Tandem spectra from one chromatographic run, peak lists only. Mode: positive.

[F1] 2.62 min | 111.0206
(56.9656,6) (78.9995,4) (87.0044,4) (88.0047,100) (97.0099,60) (106.0153,4)

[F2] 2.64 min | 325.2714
(70.9642,9) (95.0861,2) (261.9020,8) (301.8967,12) (325.2707,100)

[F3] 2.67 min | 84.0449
(56.0502,19) (84.0449,100)

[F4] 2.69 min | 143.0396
(55.0549,4) (60.9871,5) (69.0340,4) (78.9975,12) (83.0496,3) (97.0080,31) (97.0287,3) (97.0654,5) (102.0133,11) (114.9656,3) (120.0237,100) (125.0231,5) (138.0342,8)

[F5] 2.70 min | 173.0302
(72.9377,7) (80.9932,5) (89.9403,7) (90.9037,19) (90.9481,7) (97.0080,4) (99.0036,30) (104.0089,4) (107.9508,8) (108.9511,4) (122.0194,100) (125.9611,4) (130.9664,7) (131.9299,14) (131.9682,7) (132.0036,42) (148.9770,7) (149.9405,23) (149.9603,5) (149.9797,10) (150.0141,98) (173.0301,4)

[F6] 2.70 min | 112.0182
(56.0503,3) (56.9655,3) (59.9309,2) (67.0549,2) (68.0081,2) (70.0658,5) (70.9424,11) (70.9584,5) (77.0133,6) (79.9970,3) (84.0449,2) (84.0813,7) (88.0047,6) (88.9528,4) (88.9689,2) (89.0024,100) (94.0654,2) (97.0100,2) (98.0076,68) (107.0127,4)

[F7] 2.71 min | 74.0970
(56.0502,19) (57.0342,7) (57.0706,13) (74.0970,100)

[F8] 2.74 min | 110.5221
(56.9655,4) (72.9377,4) (77.9993,9) (78.9994,3) (83.0609,2) (87.0045,87) (88.0047,100) (90.9482,3) (96.0098,9) (97.0099,51) (106.0153,3)

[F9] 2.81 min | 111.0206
(56.9655,5) (77.0134,3) (78.9996,4) (87.0045,4) (88.0047,100) (97.0099,58) (106.0154,4)

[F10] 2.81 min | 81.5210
(53.0393,5) (56.9655,100) (79.0184,3) (79.0548,14)

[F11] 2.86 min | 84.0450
(56.0502,18) (84.0449,100)

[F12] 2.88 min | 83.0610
(55.0550,22) (71.0072,7) (71.0103,7) (71.0296,11) (83.0609,100)

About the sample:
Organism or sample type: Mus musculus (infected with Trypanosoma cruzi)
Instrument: Q Exactive
Preparation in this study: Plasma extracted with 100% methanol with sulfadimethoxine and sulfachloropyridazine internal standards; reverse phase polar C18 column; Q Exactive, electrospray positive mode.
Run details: health: chronic Chagas disease; treatment: carnitine; latitude and longitude as deposited: 35.19 N, 97.44 W; method: polar C18, positive mode, Q Exactive; material: blood plasma; extract: methanol (100%)
Study: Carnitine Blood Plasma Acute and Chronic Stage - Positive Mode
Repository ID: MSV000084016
